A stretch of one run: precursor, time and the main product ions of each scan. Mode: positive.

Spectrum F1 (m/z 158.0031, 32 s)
# above 50% of base peak
125.0026 / 106.9920
# 15-50%
97.0077 / 78.9973
# below 4%
158.0030 / 98.0965

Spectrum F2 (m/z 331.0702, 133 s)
# above 50% of base peak
203.0228
# 15-50%
185.0122 / 221.0334 / 331.0702
# 4-15%
159.0331
# below 4%
141.0223 / 313.0588 / 167.0016

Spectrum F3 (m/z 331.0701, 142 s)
# above 50% of base peak
203.0228
# 15-50%
185.0122 / 221.0334 / 331.0703
# 4-15%
159.0330
# below 4%
141.0223 / 167.0015

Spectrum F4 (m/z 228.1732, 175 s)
# above 50% of base peak
100.1121 / 101.1154 / 210.1683
# 4-15%
83.0857
# below 4%
84.0890

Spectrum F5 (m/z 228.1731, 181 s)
# above 50% of base peak
100.1121 / 101.1154 / 210.1683
# below 4%
83.0857 / 84.0890

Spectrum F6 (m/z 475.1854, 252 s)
# above 50% of base peak
275.0803 / 257.0697
# 15-50%
475.1853 / 147.0329
# 4-15%
203.0227 / 185.0121 / 165.0435
# below 4%
145.0173 / 221.0334 / 129.0223

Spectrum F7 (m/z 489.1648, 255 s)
# above 50% of base peak
271.0490 / 203.0227 / 289.0595
# 15-50%
221.0334 / 489.1644 / 185.0121
# 4-15%
275.0801 / 161.0122 / 257.0696 / 143.0016
# below 4%
179.0228

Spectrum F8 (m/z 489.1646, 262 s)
# above 50% of base peak
203.0227 / 289.0596 / 271.0491
# 15-50%
275.0735 / 489.1644 / 221.0334 / 185.0121
# 4-15%
257.0690 / 161.0122 / 343.0977 / 255.0817 / 143.0016 / 231.0806
# below 4%
273.0900 / 317.0815 / 274.0840 / 179.0227 / 89.0600

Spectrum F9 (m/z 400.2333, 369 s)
# above 50% of base peak
400.2391 / 365.1963 / 347.1858
# 15-50%
319.1908 / 301.1799 / 329.1750 / 293.1758 / 275.1646 / 339.1804 / 283.1694 / 311.1643 / 321.1700 / 383.2072
# 4-15%
205.1224 / 99.0442 / 309.1336 / 257.1537 / 165.0912

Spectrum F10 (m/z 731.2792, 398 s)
# above 50% of base peak
385.1171
# 15-50%
275.0803 / 257.0697
# 4-15%
203.0226

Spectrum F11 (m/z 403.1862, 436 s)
# above 50% of base peak
367.2094 / 403.1861
# 15-50%
281.1363

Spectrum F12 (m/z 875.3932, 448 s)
# above 50% of base peak
457.1750
# 15-50%
385.1173 / 257.0699 / 275.0805
# below 4%
203.0227

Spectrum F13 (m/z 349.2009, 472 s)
# above 50% of base peak
303.1958 / 349.1989 / 285.1852
# 15-50%
109.1013 / 215.1433
# 4-15%
197.1326 / 257.1901 / 233.1541 / 275.2010 / 213.1276 / 331.1906 / 159.0806 / 267.1744
# below 4%
95.0856 / 187.1479 / 107.0855 / 217.1229 / 165.0910

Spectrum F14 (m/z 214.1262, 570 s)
# above 50% of base peak
102.0009
# 15-50%
214.1261

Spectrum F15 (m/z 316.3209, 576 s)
# above 50% of base peak
316.3250
# 15-50%
106.0864 / 88.0758
# 4-15%
85.1014
# below 4%
298.3100 / 102.0914 / 271.2061 / 274.1816

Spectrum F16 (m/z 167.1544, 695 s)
# above 50% of base peak
125.0823 / 167.1544
# below 4%
150.1027 / 139.1231

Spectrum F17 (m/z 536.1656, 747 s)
# above 50% of base peak
299.0620
# 15-50%
167.0556 / 149.0450 / 281.0512 / 344.9768
# 4-15%
415.0371 / 91.0574 / 359.0287 / 239.0951 / 283.0306 / 225.0432 / 223.0639 / 503.1072
# below 4%
221.0846

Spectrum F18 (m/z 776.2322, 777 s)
# above 50% of base peak
355.0702 / 299.0620 / 91.0575 / 359.0289 / 285.0099
# 15-50%
223.0638 / 371.1017 / 225.0433 / 429.0895 / 167.0556
# 4-15%
149.0450 / 268.9788 / 281.0514 / 373.0811 / 303.0205 / 297.0822 / 445.1205 / 341.0172

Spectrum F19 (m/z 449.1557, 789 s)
# above 50% of base peak
403.1240 / 421.1347 / 426.1399
# 15-50%
383.0978 / 385.1136
# 4-15%
381.0816 / 408.1286 / 444.1506 / 369.2975 / 363.0715 / 365.0884 / 89.0598 / 355.0661 / 176.9996
# below 4%
133.0861 / 367.1012 / 281.1000 / 283.1135

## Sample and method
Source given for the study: environmental samples
MS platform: Q Exactive
Study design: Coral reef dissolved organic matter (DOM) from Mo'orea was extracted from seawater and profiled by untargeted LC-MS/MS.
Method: Q Exactive LC-MS/MS, PPL extract
Material: seawater DOM (PPL extract)
Setting: coral reef, Mo'orea
Data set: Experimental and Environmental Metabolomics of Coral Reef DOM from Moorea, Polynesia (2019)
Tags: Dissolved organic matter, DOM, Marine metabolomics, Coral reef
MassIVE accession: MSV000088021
